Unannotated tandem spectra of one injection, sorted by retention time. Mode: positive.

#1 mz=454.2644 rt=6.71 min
336.2797 (100), 337.2829 (24), 338.2860 (3), 418.2863 (11), 419.2895 (3)

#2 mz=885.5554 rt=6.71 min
336.2797 (28), 337.2830 (6), 418.2864 (100), 419.2899 (25), 420.2926 (3), 454.2641 (21), 455.2679 (5), 456.2625 (6)

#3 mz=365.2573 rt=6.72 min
82.9771 (4), 98.9444 (3), 305.2379 (6), 317.1670 (3), 319.1853 (7), 321.1989 (6), 323.2150 (3), 325.2008 (4), 336.2878 (5), 337.1964 (35), 338.1985 (10), 339.2104 (14), 340.2119 (9), 365.2575 (100)

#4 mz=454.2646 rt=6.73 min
336.2795 (100), 337.2829 (24), 338.2866 (2), 418.2861 (10), 419.2895 (2)

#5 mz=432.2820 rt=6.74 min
102.0597 (3), 144.0759 (4), 162.0887 (7), 322.2630 (3), 336.2796 (100), 337.2824 (24), 338.2863 (2), 364.2764 (42), 365.2793 (11), 372.2566 (11), 373.2599 (2), 374.2554 (3), 396.3027 (2), 400.2538 (4)

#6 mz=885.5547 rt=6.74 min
336.2800 (27), 337.2832 (6), 418.2867 (100), 419.2897 (24), 420.2926 (3), 454.2636 (21), 455.2667 (5), 456.2611 (6)

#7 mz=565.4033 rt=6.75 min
133.0378 (25), 135.0532 (12), 145.0757 (11), 157.0763 (15), 171.0940 (11), 191.1219 (32), 203.1234 (25), 205.1389 (46), 209.1135 (11), 217.1401 (13), 269.1750 (12), 473.3369 (100), 474.3395 (36), 565.4025 (85)

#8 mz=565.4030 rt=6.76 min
119.0569 (15), 133.0380 (33), 135.0539 (13), 145.0753 (15), 157.0766 (17), 171.0939 (13), 191.1222 (43), 203.1230 (25), 205.1391 (52), 217.1402 (13), 269.1754 (15), 473.3372 (100), 474.3408 (37), 565.4026 (85)

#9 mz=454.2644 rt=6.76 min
336.2794 (100), 337.2829 (24), 338.2859 (3), 418.2861 (11), 419.2895 (3)

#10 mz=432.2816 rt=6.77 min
102.0599 (4), 144.0751 (3), 162.0885 (8), 322.2620 (2), 336.2794 (100), 337.2825 (22), 338.2846 (2), 364.2755 (42), 365.2793 (10), 372.2566 (10), 373.2637 (3), 396.3059 (2), 400.2541 (3)

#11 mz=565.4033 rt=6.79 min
119.0565 (14), 133.0375 (26), 135.0537 (13), 145.0761 (13), 157.0766 (22), 171.0938 (15), 191.1220 (35), 197.1116 (13), 203.1239 (24), 205.1396 (48), 269.1753 (13), 473.3375 (100), 474.3405 (38), 565.4025 (78)

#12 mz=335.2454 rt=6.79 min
107.0544 (3), 138.9810 (5), 142.9747 (3), 147.0918 (3), 159.0937 (4), 185.1128 (3), 189.0773 (3), 275.2182 (18), 276.2239 (6), 286.2526 (3), 335.2465 (100)

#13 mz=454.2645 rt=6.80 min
336.2797 (100), 337.2825 (23), 338.2852 (2), 418.2867 (11), 419.2906 (3)

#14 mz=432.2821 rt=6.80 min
102.0608 (5), 162.0880 (5), 336.2793 (100), 337.2823 (17), 338.2859 (3), 364.2743 (35), 365.2800 (7), 372.2574 (9), 373.2606 (3), 374.2558 (4), 396.3027 (2), 400.2548 (4), 430.3211 (5)

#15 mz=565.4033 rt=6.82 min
119.0567 (15), 133.0375 (31), 135.0536 (15), 145.0759 (19), 147.0917 (14), 157.0766 (18), 171.0949 (14), 191.1226 (41), 203.1229 (21), 205.1392 (50), 206.1427 (15), 473.3370 (100), 474.3420 (32), 565.4026 (89)

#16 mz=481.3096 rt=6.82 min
365.2583 (4), 421.2857 (73), 422.2890 (18), 423.2929 (3), 481.3093 (100)

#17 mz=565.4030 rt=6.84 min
119.0559 (27), 133.0374 (25), 135.0540 (19), 145.0753 (24), 157.0781 (17), 171.0930 (21), 191.1225 (36), 203.1231 (25), 205.1395 (41), 209.1123 (17), 269.1766 (19), 473.3377 (100), 474.3421 (34), 565.4022 (80)

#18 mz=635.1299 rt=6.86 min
166.1097 (1), 364.2449 (2), 382.2516 (8), 384.2692 (2), 386.2795 (3), 633.1506 (4), 633.4583 (3), 635.1298 (100)

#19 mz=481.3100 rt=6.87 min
117.0219 (4), 300.0478 (3), 305.2354 (4), 325.1071 (2), 325.1586 (3), 336.2788 (11), 337.2913 (4), 339.2818 (5), 365.2561 (16), 421.2870 (65), 422.2899 (23), 423.2977 (7), 479.3248 (3), 481.3086 (100)

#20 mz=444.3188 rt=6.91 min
102.0602 (5), 120.0730 (15), 144.0767 (4), 350.2983 (3), 376.3127 (100), 377.3179 (21), 378.3183 (4), 390.3282 (20), 391.3296 (9), 408.3429 (6), 412.2921 (10), 413.2961 (3), 414.2928 (3), 444.3208 (4)

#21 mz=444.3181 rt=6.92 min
88.0435 (4), 120.0736 (17), 142.0607 (4), 350.2957 (6), 376.3125 (100), 377.3173 (23), 378.3192 (3), 390.3270 (24), 391.3335 (7), 408.3354 (6), 412.2924 (8), 413.3001 (4), 414.2926 (4), 426.3050 (5)

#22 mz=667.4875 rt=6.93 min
200.9296 (7), 262.9078 (5), 311.2815 (6), 324.8815 (4), 359.0174 (6), 368.2697 (9), 384.2645 (5), 386.2834 (10), 410.2457 (6), 564.2749 (10), 595.3283 (5), 622.0311 (14), 665.3359 (12), 667.4885 (100)

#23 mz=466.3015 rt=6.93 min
194.9166 (11), 207.0125 (15), 223.0463 (33), 225.0266 (55), 226.0287 (14), 281.0388 (21), 285.0006 (11), 299.0500 (41), 300.0481 (27), 301.0476 (15), 350.2974 (42), 430.3221 (100), 431.3259 (29), 450.3897 (10)

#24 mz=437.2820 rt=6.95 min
95.0533 (11), 105.0382 (7), 109.0671 (10), 111.0865 (12), 128.9248 (13), 135.0895 (7), 171.0919 (7), 193.1348 (7), 337.2867 (8), 345.1385 (9), 346.1439 (15), 377.2591 (74), 378.2595 (30), 437.2789 (100)

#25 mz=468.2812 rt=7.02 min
225.0227 (2), 227.0249 (2), 301.0483 (3), 336.2780 (26), 337.2810 (8), 350.2956 (100), 351.2995 (28), 352.3004 (4), 386.2764 (3), 431.3295 (2), 432.3035 (20), 433.3050 (5)

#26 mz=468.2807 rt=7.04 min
350.2958 (100), 351.2983 (22), 352.3016 (4), 432.3011 (15), 433.3045 (4)

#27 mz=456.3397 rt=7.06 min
81.0341 (5), 95.0513 (3), 105.0371 (4), 187.1245 (3), 336.2802 (41), 337.2883 (9), 385.2581 (5), 413.2733 (3), 418.2903 (4), 456.3389 (100)

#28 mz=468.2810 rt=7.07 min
225.0276 (5), 227.0279 (4), 301.0478 (6), 336.2805 (8), 350.2957 (100), 351.2986 (32), 352.3046 (4), 364.3170 (9), 384.2613 (5), 401.2939 (35), 402.3000 (9), 416.3448 (4), 432.3049 (15), 433.2947 (4)

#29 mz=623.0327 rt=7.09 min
289.9301 (4), 331.9431 (7), 351.9522 (5), 393.9629 (14), 413.9705 (9), 415.9651 (10), 455.9817 (14), 457.9791 (4), 475.9887 (17), 477.9854 (31), 540.0036 (82), 541.0059 (9), 558.0146 (24), 623.0319 (100)

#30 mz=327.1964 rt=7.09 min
197.0631 (18), 198.1070 (12), 211.0800 (40), 212.0839 (8), 213.0843 (18), 214.0914 (10), 226.1048 (100), 227.1041 (19), 228.1087 (52), 229.1116 (9), 243.1329 (49), 253.1162 (15), 256.1050 (12), 271.1289 (51)

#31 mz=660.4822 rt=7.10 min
144.0395 (17), 144.0758 (17), 263.1469 (16), 382.2522 (21), 384.2671 (100), 385.2696 (28), 386.2818 (22), 388.2373 (7), 401.2919 (45), 402.2979 (12), 406.2489 (29), 407.2508 (7), 658.4688 (15), 660.4820 (88)

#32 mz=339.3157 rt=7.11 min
81.0354 (60), 83.0512 (63), 93.0371 (51), 95.0532 (84), 97.0330 (62), 97.0698 (55), 107.0548 (100), 109.0713 (47), 121.0718 (75), 135.0897 (99), 149.1073 (85), 153.1033 (49), 163.1247 (48), 331.2021 (46)

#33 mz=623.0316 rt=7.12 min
289.9300 (4), 331.9422 (9), 351.9514 (6), 393.9627 (15), 413.9702 (9), 415.9645 (10), 455.9826 (14), 457.9805 (4), 475.9891 (16), 477.9853 (28), 540.0035 (78), 541.0068 (8), 558.0152 (26), 623.0317 (100)

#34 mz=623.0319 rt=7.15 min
331.9420 (9), 393.9636 (14), 413.9719 (9), 415.9659 (9), 455.9825 (13), 475.9898 (15), 477.9841 (31), 540.0046 (80), 541.0065 (9), 558.0148 (26), 559.1298 (13), 575.0944 (10), 576.0942 (6), 623.0322 (100)

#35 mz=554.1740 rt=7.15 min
207.0130 (9), 223.0457 (78), 224.0464 (16), 225.0255 (43), 266.9842 (16), 281.0374 (20), 284.9964 (43), 285.9967 (11), 299.0490 (60), 300.0500 (17), 355.0602 (100), 356.0610 (35), 357.0585 (20), 371.0928 (16)

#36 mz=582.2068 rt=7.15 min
119.0565 (33), 133.0736 (39), 143.0597 (28), 145.0746 (60), 147.0914 (27), 157.0768 (35), 159.0926 (29), 171.0938 (35), 197.1125 (29), 223.0447 (39), 281.0362 (45), 299.0489 (100), 300.0500 (40), 355.0597 (66)

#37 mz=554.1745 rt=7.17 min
207.0133 (12), 223.0459 (81), 224.0469 (17), 225.0258 (45), 266.9848 (18), 281.0378 (23), 284.9965 (44), 285.9968 (11), 299.0495 (59), 300.0500 (17), 355.0608 (100), 356.0613 (35), 357.0593 (20), 371.0924 (15)

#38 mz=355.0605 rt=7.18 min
73.0110 (24), 91.0242 (7), 250.9543 (5), 266.9845 (44), 267.9856 (10), 268.9654 (27), 269.9649 (5), 270.9605 (3), 284.9966 (100), 285.9969 (22), 286.9940 (12), 303.0081 (9), 304.0097 (2), 355.0610 (10)

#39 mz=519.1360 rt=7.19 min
147.0403 (14), 149.0198 (33), 167.0323 (30), 225.0253 (13), 239.0789 (10), 281.0378 (35), 282.0372 (10), 283.0201 (9), 299.0496 (100), 300.0505 (27), 301.0468 (13), 326.9547 (10), 344.9659 (25), 359.0196 (10)

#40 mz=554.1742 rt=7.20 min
207.0135 (12), 223.0459 (85), 224.0464 (16), 225.0256 (55), 266.9848 (19), 281.0374 (26), 284.9965 (52), 285.9969 (13), 299.0492 (70), 300.0500 (19), 355.0606 (100), 356.0613 (34), 357.0579 (19), 371.0936 (15)

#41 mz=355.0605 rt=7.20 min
73.0103 (24), 91.0248 (8), 135.0899 (3), 250.9497 (6), 266.9837 (50), 267.9833 (12), 268.9668 (26), 269.9647 (5), 270.9592 (5), 284.9967 (100), 285.9960 (19), 286.9933 (10), 303.0097 (7), 355.0599 (9)

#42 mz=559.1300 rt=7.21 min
223.0453 (3), 224.0460 (1), 225.0408 (2), 227.0242 (1), 284.9945 (1), 285.9952 (1), 286.9944 (2), 299.0483 (2), 300.0503 (1), 301.0479 (2), 355.0609 (1), 357.0586 (4), 358.0578 (1), 559.1294 (100)

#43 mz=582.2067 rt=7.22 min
133.0747 (33), 145.0763 (49), 157.0772 (29), 223.0448 (35), 299.0504 (56), 355.0615 (78), 509.2907 (38), 535.2683 (62), 537.2856 (94), 552.2678 (40), 553.2809 (49), 563.2656 (100), 564.2706 (34), 579.2917 (42)

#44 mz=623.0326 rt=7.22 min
289.9303 (7), 331.9437 (9), 351.9514 (7), 393.9634 (16), 413.9704 (10), 415.9661 (8), 455.9829 (12), 457.9801 (6), 475.9889 (19), 477.9853 (32), 540.0036 (85), 541.0070 (8), 558.0149 (26), 623.0322 (100)

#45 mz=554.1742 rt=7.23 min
207.0133 (13), 223.0459 (88), 224.0467 (19), 225.0256 (54), 266.9838 (20), 281.0375 (24), 284.9964 (48), 285.9959 (12), 299.0491 (64), 300.0508 (18), 355.0602 (100), 356.0611 (35), 357.0581 (25), 371.0913 (13)

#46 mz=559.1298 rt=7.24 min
223.0452 (3), 224.0467 (2), 225.0378 (3), 227.0220 (2), 284.9977 (1), 286.9936 (3), 299.0490 (2), 300.0489 (1), 301.0472 (3), 355.0594 (2), 356.0612 (2), 357.0580 (6), 358.0606 (2), 559.1292 (100)

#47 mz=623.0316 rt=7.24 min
289.9304 (4), 331.9428 (8), 351.9504 (7), 393.9631 (16), 413.9702 (10), 415.9664 (10), 455.9814 (12), 457.9757 (5), 475.9889 (13), 477.9849 (27), 540.0037 (78), 541.0073 (9), 558.0154 (24), 623.0312 (100)

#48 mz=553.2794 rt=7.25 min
207.0135 (14), 223.0458 (80), 224.0462 (16), 225.0253 (45), 266.9837 (17), 281.0374 (20), 284.9969 (43), 299.0494 (69), 300.0494 (16), 355.0600 (100), 356.0621 (31), 357.0583 (16), 371.0915 (18), 553.2794 (48)

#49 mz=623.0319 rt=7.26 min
289.9300 (6), 331.9445 (9), 351.9510 (6), 393.9641 (17), 413.9711 (10), 415.9668 (12), 455.9828 (16), 457.9774 (5), 475.9895 (18), 477.9846 (32), 540.0036 (81), 541.0073 (7), 558.0148 (26), 623.0316 (100)

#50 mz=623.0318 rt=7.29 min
289.9292 (5), 331.9424 (9), 351.9504 (6), 393.9627 (19), 413.9716 (11), 415.9659 (10), 455.9822 (14), 457.9771 (5), 475.9893 (17), 477.9847 (31), 540.0037 (82), 541.0074 (9), 558.0153 (30), 623.0321 (100)

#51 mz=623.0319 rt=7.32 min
289.9296 (6), 331.9428 (8), 351.9517 (6), 393.9634 (20), 413.9712 (12), 415.9657 (12), 455.9824 (13), 457.9778 (5), 475.9901 (17), 477.9844 (32), 540.0038 (87), 541.0078 (10), 558.0144 (26), 623.0320 (100)

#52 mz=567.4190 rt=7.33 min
107.0552 (31), 119.0570 (72), 131.0583 (31), 133.0741 (57), 143.0596 (35), 145.0752 (100), 157.0768 (64), 159.0930 (62), 169.0784 (32), 171.0934 (31), 173.1096 (39), 175.1260 (37), 197.1121 (45), 211.1285 (42)

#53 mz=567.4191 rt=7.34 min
105.0387 (34), 107.0555 (31), 119.0570 (91), 131.0588 (39), 133.0739 (68), 145.0758 (100), 157.0766 (61), 159.0932 (60), 169.0784 (33), 171.0945 (38), 175.1261 (33), 197.1120 (39), 209.1127 (37), 211.1291 (35)

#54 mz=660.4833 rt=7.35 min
126.0265 (17), 144.0397 (40), 298.1886 (11), 350.2585 (14), 382.2510 (23), 384.2669 (100), 385.2697 (23), 386.2826 (23), 404.2314 (17), 406.2498 (32), 407.2545 (11), 641.5122 (12), 658.4620 (23), 660.4817 (56)

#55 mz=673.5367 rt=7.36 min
126.0260 (40), 144.0402 (100), 306.2338 (16), 324.2415 (33), 336.2421 (30), 338.2599 (22), 350.2610 (28), 366.2592 (23), 381.2824 (15), 384.2603 (24), 398.2824 (27), 655.5250 (32), 656.5269 (22), 657.5395 (14)

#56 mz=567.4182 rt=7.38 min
105.0385 (35), 107.0547 (32), 119.0564 (72), 133.0741 (81), 143.0605 (39), 145.0754 (100), 147.0908 (33), 157.0770 (72), 159.0934 (62), 171.0933 (36), 173.1099 (49), 197.1131 (35), 209.1137 (39), 211.1281 (34)

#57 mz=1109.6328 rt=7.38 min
140.0365 (3), 177.0506 (2), 311.2479 (4), 312.2477 (3), 334.0039 (2), 535.2697 (2), 591.4982 (5), 607.4110 (3), 660.4854 (4), 681.5159 (3), 831.4016 (3), 1109.6338 (100)

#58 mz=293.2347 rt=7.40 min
67.0168 (19), 79.0188 (15), 81.0353 (81), 91.0216 (12), 93.0377 (22), 95.0532 (100), 107.0543 (15), 109.0710 (58), 121.0713 (11), 123.0888 (32), 131.0588 (20), 135.0892 (17), 137.1058 (11), 145.0747 (14)

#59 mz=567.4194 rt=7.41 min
119.0566 (69), 121.0727 (34), 133.0738 (61), 143.0599 (41), 145.0754 (100), 157.0769 (61), 159.0930 (66), 171.0938 (31), 173.1096 (38), 175.1260 (34), 185.1114 (34), 197.1116 (31), 209.1134 (40), 211.1304 (30)

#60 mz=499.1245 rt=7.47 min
81.0335 (5), 95.0525 (8), 97.0699 (6), 109.0733 (5), 117.0241 (5), 135.0896 (7), 159.0411 (100), 247.2281 (7), 265.2382 (14), 381.2912 (67), 382.2858 (6), 414.3303 (17), 420.3869 (7), 499.1263 (23)

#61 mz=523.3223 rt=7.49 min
109.0714 (6), 145.0726 (5), 184.8679 (6), 281.0382 (8), 365.2591 (12), 366.2591 (7), 381.2930 (7), 403.2755 (15), 460.3635 (5), 463.2982 (70), 464.3035 (13), 520.3923 (6), 521.3866 (7), 523.3221 (100)

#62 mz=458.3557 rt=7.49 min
184.8680 (14), 223.0435 (7), 225.0251 (5), 255.0295 (4), 257.1086 (6), 281.0343 (4), 299.0515 (9), 336.2847 (5), 352.3101 (10), 380.3095 (6), 428.3474 (4), 455.3347 (9), 458.3550 (100)

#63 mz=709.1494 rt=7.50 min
200.9322 (1), 348.2454 (1), 355.0696 (1), 356.0544 (1), 357.0588 (2), 367.2591 (1), 384.2623 (1), 464.2943 (2), 469.2837 (2), 499.3275 (1), 523.3233 (1), 707.3628 (1), 707.5191 (26), 709.1495 (100)

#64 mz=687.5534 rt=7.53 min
126.0270 (34), 144.0398 (100), 254.2318 (14), 320.2478 (26), 338.2584 (51), 350.2597 (48), 351.2621 (12), 380.2723 (28), 384.2659 (17), 398.2832 (44), 399.2857 (12), 669.5413 (35), 670.5465 (16), 671.5547 (15)

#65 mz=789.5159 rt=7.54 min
192.0300 (2), 272.2441 (2), 311.2474 (3), 312.2523 (2), 313.2615 (3), 495.2884 (9), 496.2931 (3), 509.2751 (4), 510.2721 (2), 519.2908 (4), 535.2885 (3), 786.5282 (2), 787.5014 (52), 789.5162 (100)

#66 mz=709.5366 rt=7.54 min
163.9837 (1), 313.2596 (1), 336.2406 (1), 366.2567 (1), 368.2725 (2), 384.2616 (1), 390.2527 (1), 438.2773 (3), 479.3086 (2), 497.3201 (2), 670.4989 (2), 707.4711 (2), 707.5157 (2), 709.5373 (100)

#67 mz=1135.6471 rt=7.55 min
311.2456 (3), 448.9535 (3), 709.5282 (3), 857.4247 (3), 858.4109 (3), 1073.6438 (3), 1074.6349 (2), 1097.6289 (2), 1099.6560 (2), 1131.6704 (4), 1132.6639 (3), 1133.6029 (4), 1133.6901 (5), 1135.6484 (100)

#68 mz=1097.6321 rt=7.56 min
226.9355 (1), 312.2517 (1), 313.2627 (3), 335.2481 (1), 590.4930 (1), 591.4912 (4), 592.4996 (2), 593.5032 (1), 819.4016 (4), 820.4012 (1), 954.5851 (1), 955.5831 (1), 956.6179 (1), 1097.6328 (100)

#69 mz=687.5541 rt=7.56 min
126.0267 (39), 144.0399 (100), 320.2466 (28), 338.2594 (38), 350.2579 (35), 366.2560 (19), 375.2814 (30), 380.2740 (25), 384.2668 (59), 385.2690 (22), 398.2818 (43), 406.2499 (37), 669.5420 (39), 684.4834 (28)

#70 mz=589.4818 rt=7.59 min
95.0531 (15), 109.0705 (13), 121.0732 (21), 135.0898 (20), 149.1071 (17), 261.2061 (55), 262.2097 (15), 311.2465 (100), 312.2499 (19), 335.2475 (70), 336.2496 (22), 571.4730 (36), 572.4771 (14), 589.4821 (52)

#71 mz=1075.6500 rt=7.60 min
145.0241 (12), 163.0360 (35), 164.0407 (6), 237.2053 (4), 261.2069 (25), 311.2467 (100), 312.2500 (19), 335.2483 (70), 336.2515 (16), 337.2573 (4), 571.4692 (32), 572.4745 (10), 589.4797 (28), 590.4844 (13)

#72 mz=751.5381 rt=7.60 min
95.0538 (9), 135.0885 (8), 243.1920 (8), 261.2065 (23), 311.2471 (100), 312.2494 (24), 313.2599 (12), 335.2476 (60), 336.2502 (16), 384.2683 (6), 406.2469 (5), 571.4711 (16), 572.4759 (10), 748.5358 (7)

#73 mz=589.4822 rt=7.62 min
81.0346 (25), 95.0539 (27), 109.0711 (23), 121.0727 (27), 133.0758 (23), 135.0900 (23), 261.2059 (51), 311.2456 (100), 312.2535 (21), 313.2603 (25), 335.2478 (85), 571.4705 (49), 572.4768 (26), 589.4799 (43)

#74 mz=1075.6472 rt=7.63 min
163.0374 (32), 261.2072 (23), 311.2452 (100), 312.2546 (21), 313.2613 (9), 325.1003 (8), 335.2479 (91), 336.2571 (8), 337.2597 (10), 571.4703 (32), 572.4683 (11), 589.4863 (33), 590.4888 (25), 1073.6267 (10)

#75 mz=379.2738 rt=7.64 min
126.0077 (4), 137.1107 (4), 184.8655 (7), 319.2492 (23), 320.2560 (4), 379.2713 (100)

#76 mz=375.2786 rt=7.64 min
107.0546 (4), 135.0904 (4), 191.1581 (4), 247.2273 (10), 251.1376 (3), 285.9984 (4), 286.9979 (6), 315.1783 (4), 373.2588 (4), 375.2785 (100)

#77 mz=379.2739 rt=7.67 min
82.9774 (1), 98.9429 (1), 126.0086 (3), 127.0119 (1), 171.0911 (1), 319.2496 (18), 320.2557 (3), 379.2734 (100)

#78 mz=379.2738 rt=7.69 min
82.9765 (2), 126.0098 (5), 127.0128 (1), 174.0681 (1), 184.8656 (1), 185.8689 (1), 193.0353 (1), 319.2487 (22), 320.2525 (3), 321.2532 (1), 379.2732 (100)

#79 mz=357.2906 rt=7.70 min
81.0348 (27), 83.0510 (32), 93.0379 (31), 95.0533 (42), 97.0330 (33), 97.0694 (56), 107.0540 (41), 109.0708 (31), 121.0726 (59), 135.0903 (93), 149.1076 (81), 163.1240 (41), 247.2249 (100), 265.2375 (60)

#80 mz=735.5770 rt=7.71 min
236.1303 (3), 319.2529 (5), 368.2731 (4), 369.2819 (2), 379.2736 (100), 380.2772 (20), 381.2748 (2), 474.3726 (5), 547.4642 (2), 650.3872 (5), 732.4810 (2), 732.5808 (17), 733.5798 (7)

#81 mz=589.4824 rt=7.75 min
95.0535 (15), 109.0708 (18), 121.0729 (25), 123.0880 (16), 135.0896 (24), 149.1069 (19), 261.2057 (54), 311.2463 (100), 312.2495 (18), 335.2485 (67), 336.2529 (14), 571.4679 (34), 572.4759 (14), 589.4802 (49)

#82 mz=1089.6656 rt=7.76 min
145.0235 (11), 159.0407 (10), 163.0365 (20), 177.0535 (23), 237.2047 (5), 261.2054 (19), 311.2465 (100), 312.2499 (19), 335.2477 (67), 336.2511 (15), 571.4706 (34), 572.4724 (12), 589.4825 (25), 590.4855 (10)

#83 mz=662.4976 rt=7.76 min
366.2540 (10), 368.2699 (4), 382.2513 (14), 383.2520 (5), 384.2664 (100), 385.2701 (24), 386.2773 (6), 404.2318 (11), 405.2405 (4), 406.2480 (40), 407.2542 (13), 659.4699 (6), 660.4814 (25), 662.4962 (63)

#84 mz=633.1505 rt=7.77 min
223.0459 (3), 224.0459 (1), 225.0399 (2), 284.9964 (1), 286.9948 (2), 299.0503 (2), 301.0471 (2), 355.0608 (3), 356.0612 (3), 357.0588 (6), 358.0591 (2), 361.0178 (1), 373.0909 (1), 633.1504 (100)

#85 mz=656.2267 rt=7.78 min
223.0460 (41), 239.0800 (12), 284.9961 (25), 299.0486 (28), 300.0513 (11), 355.0602 (100), 356.0613 (31), 357.0589 (22), 359.0181 (15), 371.0904 (33), 382.2502 (35), 384.2662 (13), 404.2377 (20), 429.0852 (15)

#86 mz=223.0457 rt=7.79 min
73.0105 (4), 132.9866 (3), 150.9996 (5), 169.0121 (7), 189.0010 (3), 190.9803 (75), 191.9805 (11), 192.9776 (6), 196.9555 (5), 207.0130 (93), 208.0139 (13), 208.9928 (100), 209.9931 (15), 210.9903 (8)

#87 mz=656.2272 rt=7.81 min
223.0451 (29), 239.0777 (12), 266.9851 (11), 281.0368 (10), 284.9965 (29), 285.9967 (11), 299.0497 (29), 300.0490 (11), 355.0607 (100), 356.0619 (40), 357.0584 (27), 359.0214 (20), 371.0934 (22), 429.0827 (11)

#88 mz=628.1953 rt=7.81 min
223.0457 (47), 224.0465 (10), 225.0259 (21), 266.9848 (14), 281.0377 (16), 284.9963 (33), 299.0493 (40), 300.0501 (11), 341.0080 (10), 355.0605 (100), 356.0614 (36), 357.0585 (19), 359.0195 (22), 371.0926 (20)

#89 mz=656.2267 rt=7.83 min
149.0196 (11), 223.0460 (40), 225.0258 (13), 239.0781 (16), 266.9850 (15), 281.0363 (13), 284.9956 (33), 299.0501 (36), 355.0603 (100), 356.0619 (48), 357.0582 (29), 359.0193 (15), 371.0931 (20), 382.2497 (12)

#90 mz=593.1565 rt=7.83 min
73.0107 (21), 149.0196 (22), 167.0327 (19), 221.0664 (25), 239.0784 (45), 266.9844 (31), 281.0374 (18), 284.9966 (81), 285.9960 (18), 299.0490 (50), 355.0603 (100), 356.0606 (37), 357.0588 (18), 418.9895 (18)

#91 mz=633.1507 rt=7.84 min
223.0455 (3), 224.0458 (1), 225.0414 (2), 284.9966 (2), 286.9949 (2), 299.0497 (2), 300.0510 (2), 301.0480 (2), 355.0608 (3), 356.0616 (3), 357.0586 (6), 358.0591 (2), 361.0172 (2), 633.1500 (100)

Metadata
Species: Cyanobacteria
Acquired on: maXis
Study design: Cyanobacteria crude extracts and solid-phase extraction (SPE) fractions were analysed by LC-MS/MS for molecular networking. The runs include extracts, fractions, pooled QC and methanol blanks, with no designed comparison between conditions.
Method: C18 reversed phase, ESI, maXis Q-TOF
Title: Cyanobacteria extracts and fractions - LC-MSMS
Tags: Cyanobacteria
MassIVE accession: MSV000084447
